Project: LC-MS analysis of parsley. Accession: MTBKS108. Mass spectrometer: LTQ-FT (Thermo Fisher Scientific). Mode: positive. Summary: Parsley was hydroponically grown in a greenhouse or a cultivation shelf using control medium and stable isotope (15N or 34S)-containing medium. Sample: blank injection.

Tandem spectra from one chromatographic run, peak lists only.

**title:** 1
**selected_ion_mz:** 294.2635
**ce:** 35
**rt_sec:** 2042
MZ;rel. int.
249.0150;999
276.0259;33
252.7709;29

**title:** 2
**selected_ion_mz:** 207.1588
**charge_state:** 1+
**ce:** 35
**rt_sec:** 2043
MZ;rel. int.
151.0563;999
133.0612;444
145.0341;311
88.9962;189
189.0984;106
165.9275;31
118.9965;29
123.0939;24
107.0486;21

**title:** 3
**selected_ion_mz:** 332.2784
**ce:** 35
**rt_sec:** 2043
MZ;rel. int.
313.8600;999
315.1235;486
269.1874;261
254.7964;221
291.0207;211
286.1862;200
288.9875;188
287.1866;160
273.1472;110
296.9176;105
260.0303;103
271.0904;82
207.2655;77
312.2504;70

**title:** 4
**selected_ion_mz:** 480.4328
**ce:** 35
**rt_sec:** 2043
MZ;rel. int.
463.0368;999
457.4666;479
433.7388;473
390.0973;409
461.8678;302
408.8408;211
451.2020;211
407.0541;193
268.2137;188
443.9749;152
438.7570;134
308.7531;125
370.7939;95
400.1885;77

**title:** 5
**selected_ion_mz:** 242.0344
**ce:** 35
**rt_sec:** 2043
MZ;rel. int.
200.8513;999
224.1129;328
223.1051;292
108.9951;119
205.1548;103
149.0917;95
225.0549;88
127.0442;71
195.2265;66
185.1151;58
137.1566;40
198.1894;38
87.9905;36
132.1565;33

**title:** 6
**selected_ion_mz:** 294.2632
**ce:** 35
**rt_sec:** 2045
MZ;rel. int.
249.0152;999
276.0645;65
252.8336;28
230.9133;25

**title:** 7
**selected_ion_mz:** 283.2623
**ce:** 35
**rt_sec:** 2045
MZ;rel. int.
265.1957;999
247.2307;415
95.0185;174
135.1152;122
177.0907;112
109.0238;106
149.1231;84
163.1615;80
123.0751;72
155.0508;71
266.9578;71
120.9680;66
97.0443;62
241.1338;57

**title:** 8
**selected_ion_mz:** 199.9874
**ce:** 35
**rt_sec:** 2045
MZ;rel. int.
158.8012;999
182.0549;38
183.0527;31
111.0421;30
97.0347;25
98.0782;21

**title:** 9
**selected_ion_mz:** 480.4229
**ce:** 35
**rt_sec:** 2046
MZ;rel. int.
461.8211;999
439.0438;600
366.3575;349
436.1547;349
446.3438;329
417.2638;284
471.2286;237
463.1094;232
443.3340;231
415.2267;177

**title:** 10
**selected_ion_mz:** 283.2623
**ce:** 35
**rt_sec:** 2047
MZ;rel. int.
265.2483;999
247.2312;400
109.0154;213
95.0100;208
135.1077;190
177.0984;152
163.1259;145
133.1363;132
149.1388;111
267.0858;109
123.0013;100
121.0567;73
199.0998;70
106.9955;69

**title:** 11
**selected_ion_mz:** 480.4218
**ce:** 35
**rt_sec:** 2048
MZ;rel. int.
463.1463;999
437.9506;993
462.2575;434
385.1462;337
454.5308;289
299.0625;264
198.1467;210
435.1043;210
185.9566;209
443.7249;181
441.9863;154

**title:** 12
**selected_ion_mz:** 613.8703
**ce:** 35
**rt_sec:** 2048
MZ;rel. int.
596.1436;999
521.0444;554
565.7361;428
269.3041;232
404.1438;196
578.5740;167

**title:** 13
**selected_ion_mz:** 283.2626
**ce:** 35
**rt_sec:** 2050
MZ;rel. int.
265.2212;999
247.2361;539
109.0342;234
148.9623;214
95.0026;166
177.0863;163
135.0917;143
133.0165;102
122.9805;99
266.8755;88
89.0198;81
268.0418;73
121.0668;72
97.0884;63

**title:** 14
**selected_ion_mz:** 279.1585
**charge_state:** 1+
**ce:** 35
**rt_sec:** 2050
MZ;rel. int.
204.9670;999
148.9078;375
261.1436;141
167.0444;77
237.0089;64
243.1532;46
238.0539;40
223.2421;32
123.0716;26
212.1075;20

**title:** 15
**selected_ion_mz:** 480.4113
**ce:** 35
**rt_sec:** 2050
MZ;rel. int.
438.9269;999
462.2270;753
478.3373;283
382.7855;218
350.1554;208
421.9192;175
404.8162;168
443.9098;164
444.7455;164
219.2388;164

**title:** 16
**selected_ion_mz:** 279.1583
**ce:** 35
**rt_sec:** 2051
MZ;rel. int.
204.8416;999
149.0165;266
261.1308;109
166.9787;60
221.2173;44
201.1164;23
95.0188;22

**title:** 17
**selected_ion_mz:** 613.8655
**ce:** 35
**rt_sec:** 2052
MZ;rel. int.
596.7177;999
595.2354;857
587.8922;354
522.4108;319

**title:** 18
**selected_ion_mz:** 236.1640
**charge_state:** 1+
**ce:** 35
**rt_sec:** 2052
MZ;rel. int.
166.0124;999
151.0541;90
221.1353;27

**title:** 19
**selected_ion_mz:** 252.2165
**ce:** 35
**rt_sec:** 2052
MZ;rel. int.
207.1278;999
210.9140;331
233.9205;166
235.1101;89
236.0665;59
206.1340;50
229.0092;47
182.0549;31
216.9277;26

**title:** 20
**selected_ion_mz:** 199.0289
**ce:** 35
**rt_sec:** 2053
MZ;rel. int.
97.0184;999
83.0021;888
110.9438;827
106.9303;751
157.8551;732
81.0102;579
181.1342;557
68.8885;552
120.9717;548
94.9291;490
99.9346;462
113.9625;403
93.0629;374
71.9781;262

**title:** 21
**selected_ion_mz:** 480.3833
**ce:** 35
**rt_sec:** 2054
MZ;rel. int.
439.3123;999
461.9838;983
445.3370;859
463.1098;606
382.9547;321
259.7956;237

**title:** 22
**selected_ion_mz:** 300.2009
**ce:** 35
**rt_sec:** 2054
MZ;rel. int.
283.1331;999
282.2311;75

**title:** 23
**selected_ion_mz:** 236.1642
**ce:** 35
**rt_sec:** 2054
MZ;rel. int.
166.0511;999
151.0274;82
221.1460;37
180.1582;30

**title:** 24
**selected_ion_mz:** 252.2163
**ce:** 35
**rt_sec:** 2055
MZ;rel. int.
207.0433;999
211.0624;281
234.0349;177
176.0476;52
189.0085;42
150.9702;39
223.9462;39
228.9397;38
232.9435;37
209.0925;35
194.0054;35
205.9302;35
182.1636;33
193.0196;28

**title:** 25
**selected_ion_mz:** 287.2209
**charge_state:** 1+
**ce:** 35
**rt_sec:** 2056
MZ;rel. int.
269.0846;999
174.9460;438
246.0848;411
231.1349;262
161.0522;193
124.8862;172
215.1769;164
217.1354;160
224.9258;159
223.0603;153
202.2173;117
269.9432;89
149.0104;88
110.9553;79

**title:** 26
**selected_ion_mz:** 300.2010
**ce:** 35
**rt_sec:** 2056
MZ;rel. int.
283.0846;999
255.1095;22

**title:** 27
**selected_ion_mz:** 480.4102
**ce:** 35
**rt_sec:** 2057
MZ;rel. int.
462.0106;999
430.3069;709
406.1438;593
351.7670;585
468.3464;577
391.4699;561
463.1652;549
256.2404;363
384.6677;303
245.1101;273
454.3754;229
417.9772;172
382.2481;157
434.0172;157

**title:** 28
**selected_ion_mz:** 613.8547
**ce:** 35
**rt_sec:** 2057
MZ;rel. int.
549.5376;999
597.0508;616
595.9992;599

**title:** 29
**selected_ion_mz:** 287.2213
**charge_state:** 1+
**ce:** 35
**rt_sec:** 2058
MZ;rel. int.
269.1563;999
224.7712;417
174.8182;343
222.9401;269
245.8579;135
124.9249;118
187.1900;114
229.2638;112
185.0687;107
149.0168;83
251.0161;78
259.2684;78
199.1060;70
160.9896;65

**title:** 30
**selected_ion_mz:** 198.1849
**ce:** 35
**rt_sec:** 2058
MZ;rel. int.
97.0054;999
82.8662;932
120.9587;582
106.9769;574
93.0062;477
95.0022;449
111.0333;429
68.9746;397
81.0052;387
128.0915;379
113.9694;325
180.1612;297
100.0802;248
86.0603;231

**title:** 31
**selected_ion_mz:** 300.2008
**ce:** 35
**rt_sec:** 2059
MZ;rel. int.
283.1219;999

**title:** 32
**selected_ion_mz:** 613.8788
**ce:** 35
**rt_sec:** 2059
MZ;rel. int.
602.2614;999
437.4280;292
596.0222;253
356.9915;217
578.0681;191
483.9781;110
571.1201;100

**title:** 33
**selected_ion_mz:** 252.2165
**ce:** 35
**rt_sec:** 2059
MZ;rel. int.
207.0982;999
211.0264;243
233.9582;151
229.1329;49
150.9520;45
234.8241;35
216.9217;23

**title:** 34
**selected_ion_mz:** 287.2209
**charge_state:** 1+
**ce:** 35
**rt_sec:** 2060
MZ;rel. int.
269.1832;999
224.8994;637
198.8648;534
246.0137;508
110.8528;449
124.8339;418
222.9901;349
174.8938;332
270.0529;303
227.1994;236
160.9073;217
201.0943;212
227.9613;195
171.0308;171

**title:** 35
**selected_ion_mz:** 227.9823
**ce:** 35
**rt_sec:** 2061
MZ;rel. int.
186.8473;999
210.0911;80
209.0608;71

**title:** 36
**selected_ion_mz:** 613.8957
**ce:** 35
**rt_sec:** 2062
MZ;rel. int.
555.2287;999
602.4860;835
569.5839;569
422.2670;500
553.7983;440
595.6910;348

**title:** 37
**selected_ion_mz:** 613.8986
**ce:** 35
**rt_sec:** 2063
MZ;rel. int.
570.0710;999
567.8231;555
578.1454;389
357.1665;359
282.8793;333
586.1443;302
595.8597;270

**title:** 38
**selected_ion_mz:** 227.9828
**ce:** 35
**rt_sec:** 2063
MZ;rel. int.
186.9186;999
210.1709;68
209.1784;50
191.1688;36

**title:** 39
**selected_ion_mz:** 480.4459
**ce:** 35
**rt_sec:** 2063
MZ;rel. int.
462.1203;999
421.1753;936
434.0796;560
439.9718;467
350.9151;389
333.1925;315
431.7771;298
348.0327;174
329.9777;158
462.7559;143
422.0352;127

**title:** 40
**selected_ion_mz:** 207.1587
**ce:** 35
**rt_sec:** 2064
MZ;rel. int.
150.9924;999
132.9777;594
145.0102;350
88.9544;179
189.1446;129
100.9369;34
165.9806;34
123.1266;21
147.1007;21
192.1574;21

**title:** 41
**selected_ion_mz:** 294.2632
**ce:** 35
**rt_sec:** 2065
MZ;rel. int.
249.1164;999
252.9586;46
275.9880;29
173.2077;28
276.8316;24
230.9833;22

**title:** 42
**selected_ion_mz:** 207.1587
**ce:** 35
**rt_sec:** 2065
MZ;rel. int.
151.0833;999
132.9637;500
145.0354;326
89.0017;194
189.1619;95
165.9837;30
107.0258;22

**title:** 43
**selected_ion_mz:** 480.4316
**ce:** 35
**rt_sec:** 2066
MZ;rel. int.
462.1108;999
466.3087;808
390.3597;378
463.1707;353
439.0662;143
435.0448;99
385.3582;99

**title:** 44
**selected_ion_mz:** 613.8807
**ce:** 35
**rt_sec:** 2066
MZ;rel. int.
283.2655;999
570.1218;513
290.2715;498
577.7969;358
550.1898;345
312.3837;311
526.1920;209

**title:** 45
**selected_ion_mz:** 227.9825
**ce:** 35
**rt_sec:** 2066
MZ;rel. int.
186.8828;999
209.1443;94
210.0859;62
211.2249;37
108.9879;25

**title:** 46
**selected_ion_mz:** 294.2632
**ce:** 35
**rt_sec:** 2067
MZ;rel. int.
249.1916;999
231.0721;42
253.1489;28
221.0229;25
276.0125;22

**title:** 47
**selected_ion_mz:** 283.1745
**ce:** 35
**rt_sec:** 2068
MZ;rel. int.
265.2145;999
132.9610;816
176.9768;699
247.2865;549
88.8847;369
94.9079;227
134.9523;165
195.1293;142
241.1855;132
108.9742;119
239.0596;113
267.0620;105
149.1272;92
163.1089;88

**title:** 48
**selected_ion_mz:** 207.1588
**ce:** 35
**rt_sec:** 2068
MZ;rel. int.
150.9750;999
133.0848;536
144.9384;311
88.9262;221
189.1354;111
163.1006;27
165.9275;26
119.0212;23

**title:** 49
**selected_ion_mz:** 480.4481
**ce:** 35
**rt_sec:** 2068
MZ;rel. int.
462.4548;999
442.1099;293
341.3069;239
442.8354;207
452.7245;199
390.1292;199
420.1388;191
439.3000;160
443.9074;151
425.0410;142
463.1175;112
316.9690;104
352.1457;88
422.8651;81

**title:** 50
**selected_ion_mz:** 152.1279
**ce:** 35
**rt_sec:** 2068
MZ;rel. int.
134.9945;999
133.9141;619
106.9608;154
110.8674;103
88.9980;97
123.8400;94
106.0559;84
130.8813;70
125.9782;49
108.0277;44
94.0116;37
93.1271;23
89.9663;21

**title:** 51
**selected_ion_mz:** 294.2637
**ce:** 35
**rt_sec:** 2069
MZ;rel. int.
249.1074;999
276.1376;46
231.1401;35
173.0567;29
284.9975;21

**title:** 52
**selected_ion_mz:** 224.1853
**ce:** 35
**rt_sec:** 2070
MZ;rel. int.
207.0314;999
182.9504;694
208.1000;49
200.8611;43
178.0927;33

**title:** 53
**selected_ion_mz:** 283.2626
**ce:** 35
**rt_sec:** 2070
MZ;rel. int.
265.2441;999
177.0455;825
133.0578;819
88.9280;470
247.3096;368
135.0104;198
195.1674;163
239.0758;149
108.9372;135
151.0688;108
149.1023;105
95.0436;101
165.0603;80
163.1710;75

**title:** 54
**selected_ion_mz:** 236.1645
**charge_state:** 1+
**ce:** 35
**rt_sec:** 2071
MZ;rel. int.
166.0633;999
151.0632;86
221.1428;39

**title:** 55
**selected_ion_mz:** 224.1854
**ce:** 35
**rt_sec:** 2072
MZ;rel. int.
207.0309;999
182.9185;723
206.1427;72
208.0160;61
178.0167;56
200.8724;52
182.1784;36

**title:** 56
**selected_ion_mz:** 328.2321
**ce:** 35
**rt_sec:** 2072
MZ;rel. int.
283.1488;999
310.2793;43
311.2035;25
286.9286;24

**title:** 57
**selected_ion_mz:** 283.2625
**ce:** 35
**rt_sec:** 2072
MZ;rel. int.
265.2164;999
132.9941;728
177.0810;587
89.0141;359
247.2374;288
95.0449;157
135.0369;151
195.1274;149
149.0152;125
109.0760;93
239.1266;90
121.0486;70
227.1742;64
123.1308;51

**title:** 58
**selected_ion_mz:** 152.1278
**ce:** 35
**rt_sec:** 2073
MZ;rel. int.
134.9962;999
134.1142;612
96.0925;114
107.8516;93
107.0012;57
88.0299;51
109.9884;47
131.0905;45
110.8520;35
89.9947;29
136.9809;23

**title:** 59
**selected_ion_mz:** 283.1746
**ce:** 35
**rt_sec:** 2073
MZ;rel. int.
265.2722;999
132.9748;954
176.9138;836
89.0407;498
247.2242;291
95.0095;210
149.1058;187
239.1848;179
195.0667;174
134.9516;129
220.9429;107
109.0189;101
121.1118;95
123.0905;88

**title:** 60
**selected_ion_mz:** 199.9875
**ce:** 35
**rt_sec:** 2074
MZ;rel. int.
158.9250;999
111.0221;30
182.0195;23
183.0749;21

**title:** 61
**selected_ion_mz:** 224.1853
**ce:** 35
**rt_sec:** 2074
MZ;rel. int.
207.1415;999
182.8289;941
207.9990;92
200.7690;54
178.2278;30
203.9342;28
154.1929;20

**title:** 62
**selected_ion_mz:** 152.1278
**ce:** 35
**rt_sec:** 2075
MZ;rel. int.
135.0025;999
133.9188;416
110.9618;163
107.0410;77
123.1592;69
110.0414;58
124.1480;52
105.9967;36
95.9677;34
107.9656;26
131.0735;24
116.0105;24
89.9696;24

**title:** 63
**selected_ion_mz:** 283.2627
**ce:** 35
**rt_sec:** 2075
MZ;rel. int.
133.0358;999
265.1784;959
177.0972;741
88.9840;578
247.2055;366
195.0990;240
149.1321;161
134.9596;135
94.9855;128
241.1634;118
239.1762;108
96.9339;96
221.1497;93
120.8999;82

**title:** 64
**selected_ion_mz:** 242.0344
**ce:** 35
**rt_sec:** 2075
MZ;rel. int.
200.9747;999
224.1994;427
149.1518;233
206.2403;187
109.1089;160
196.0023;149
135.0612;112
185.1518;104
184.1828;88
127.0096;73
163.1808;72
160.9439;53
107.0101;52
210.9902;52

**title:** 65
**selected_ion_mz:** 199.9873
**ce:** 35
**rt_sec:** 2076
MZ;rel. int.
158.9304;999
182.1044;34
183.1270;23

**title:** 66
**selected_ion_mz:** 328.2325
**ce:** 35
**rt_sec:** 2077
MZ;rel. int.
283.1412;999

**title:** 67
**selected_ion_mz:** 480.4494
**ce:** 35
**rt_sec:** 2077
MZ;rel. int.
462.1844;999
434.1242;699
250.9490;511
389.8457;335
366.9795;329
420.9948;316
451.6626;254
254.7835;180
417.8795;180
413.0501;178

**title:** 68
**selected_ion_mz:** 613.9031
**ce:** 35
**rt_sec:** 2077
MZ;rel. int.
482.1018;999
535.3647;786
605.8904;759
569.7881;635
420.0392;485
441.1191;399
568.0671;386
573.1624;246
466.2803;159

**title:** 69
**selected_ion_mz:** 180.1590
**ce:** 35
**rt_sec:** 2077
MZ;rel. int.
163.0780;999
137.9349;427
162.1165;416
138.8712;279
152.0659;183
119.9440;53
141.8607;33
152.8850;33
144.9505;32
105.0522;31
107.9870;26
135.1569;24

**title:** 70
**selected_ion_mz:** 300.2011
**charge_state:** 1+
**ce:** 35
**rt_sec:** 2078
MZ;rel. int.
283.0843;999

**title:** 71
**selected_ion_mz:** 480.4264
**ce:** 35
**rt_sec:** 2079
MZ;rel. int.
462.9336;999
434.1863;509
449.5459;471
422.0258;350
454.0650;319
438.1131;285
398.8998;264
462.0326;255
434.8941;193
274.8747;177

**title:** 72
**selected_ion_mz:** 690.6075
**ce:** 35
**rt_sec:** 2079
MZ;rel. int.
672.7089;999
452.3804;438
502.2717;318
643.3851;202
357.1555;189
681.5214;188
419.2839;176

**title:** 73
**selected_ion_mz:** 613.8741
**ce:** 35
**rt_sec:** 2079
MZ;rel. int.
586.7769;999
524.5364;997
301.3099;920
485.2504;808
359.1659;631
327.0715;607
221.2749;490
498.4410;489
457.3362;433
567.9079;319
596.1446;291

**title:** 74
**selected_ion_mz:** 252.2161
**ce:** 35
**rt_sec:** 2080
MZ;rel. int.
207.0904;999
210.9973;225
234.1220;153
151.0269;59
228.9433;49
235.0884;49
220.0409;44
216.8957;31
192.0132;30
175.1245;23

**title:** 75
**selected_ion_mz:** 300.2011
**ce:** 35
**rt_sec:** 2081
MZ;rel. int.
283.2204;999

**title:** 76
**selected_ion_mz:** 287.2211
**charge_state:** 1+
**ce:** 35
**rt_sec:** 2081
MZ;rel. int.
174.8340;999
225.0092;628
212.8799;443
241.1569;430
199.1538;410
186.9838;365
244.9933;330
163.0183;325
227.2079;238
124.0762;225
161.0882;198
157.0162;184
245.9936;180
189.0367;179

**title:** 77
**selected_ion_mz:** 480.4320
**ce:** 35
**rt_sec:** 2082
MZ;rel. int.
461.8725;999
434.1161;930
448.7126;385
366.1163;376
436.1739;349
463.0357;320
333.9381;286
232.9430;234
412.1693;205
383.3608;183
392.8940;178
434.8675;108

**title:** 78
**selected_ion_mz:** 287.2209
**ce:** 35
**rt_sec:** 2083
MZ;rel. int.
269.0976;999
224.9806;536
222.9889;521
245.9837;427
174.9500;298
125.1264;247
271.0320;224
199.0509;178
269.9286;174
245.2081;163
215.0050;162
241.0057;132
255.0281;99
243.9844;98

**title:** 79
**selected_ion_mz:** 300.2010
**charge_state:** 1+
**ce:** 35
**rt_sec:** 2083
MZ;rel. int.
283.1559;999

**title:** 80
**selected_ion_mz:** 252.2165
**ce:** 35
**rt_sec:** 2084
MZ;rel. int.
207.0867;999
211.0043;278
233.9303;99
234.8848;59
228.8066;42
216.9061;23

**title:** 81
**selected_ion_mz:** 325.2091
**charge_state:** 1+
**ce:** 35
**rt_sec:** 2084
MZ;rel. int.
269.1459;999
268.1925;377
307.0424;42
279.9725;31
278.8980;29
212.0613;23

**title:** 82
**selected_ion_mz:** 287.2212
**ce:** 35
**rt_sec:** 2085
MZ;rel. int.
269.1864;999
187.0678;334
174.8953;323
223.0510;250
124.8464;237
224.9682;226
245.2705;176
231.1458;156
188.9609;138
198.9070;137
245.8867;130
269.9673;107
266.9924;102
242.8343;73

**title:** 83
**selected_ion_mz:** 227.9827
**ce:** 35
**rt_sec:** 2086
MZ;rel. int.
186.9164;999
210.0399;78
209.2111;52

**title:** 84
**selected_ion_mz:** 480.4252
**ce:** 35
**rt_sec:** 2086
MZ;rel. int.
344.0701;999
462.0099;783
437.9781;771
470.4546;759
460.1837;651
417.1472;630
399.0930;554
368.0726;504
384.7050;408
435.4536;385
224.9806;361
464.3020;290
406.3883;219

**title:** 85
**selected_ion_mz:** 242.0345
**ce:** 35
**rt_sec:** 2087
MZ;rel. int.
200.8531;999
224.1467;404
223.1572;288
120.9771;90
225.0121;63
96.8956;45
185.1539;42
85.1166;42
183.0221;39
85.9393;38
135.1667;37
205.1076;37
149.1367;34
137.0123;29

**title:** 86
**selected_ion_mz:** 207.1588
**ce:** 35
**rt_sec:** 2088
MZ;rel. int.
151.0274;999
133.0457;544
145.0874;285
88.9912;186
189.1292;113
165.9131;44
163.0850;29
119.1007;23

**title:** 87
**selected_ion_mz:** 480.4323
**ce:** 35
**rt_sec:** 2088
MZ;rel. int.
463.2274;999
439.7865;889
438.7476;833
434.2831;670
435.9295;462
353.7878;429
376.1294;425
456.6974;412
267.2386;395
443.9553;359
284.2495;340
283.2715;306
420.8056;252

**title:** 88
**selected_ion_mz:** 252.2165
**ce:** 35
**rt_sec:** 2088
MZ;rel. int.
207.1086;999
234.1532;201
210.9014;174
235.1138;65
188.9936;33
152.0212;27
150.9780;27
174.9724;24
120.0407;22
228.8525;21
224.1811;20

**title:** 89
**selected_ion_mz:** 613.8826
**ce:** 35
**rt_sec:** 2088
MZ;rel. int.
576.3997;999
409.9142;811
357.1761;613
567.7256;516
595.7391;503
580.9543;238
570.5666;223
583.0202;197
579.0014;169
585.7955;127
596.3564;100

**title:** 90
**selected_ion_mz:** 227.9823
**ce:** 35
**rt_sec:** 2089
MZ;rel. int.
186.9324;999
209.0843;92
209.9642;86

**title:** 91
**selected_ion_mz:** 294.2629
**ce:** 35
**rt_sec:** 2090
MZ;rel. int.
248.9903;999
275.9933;40
252.9678;24
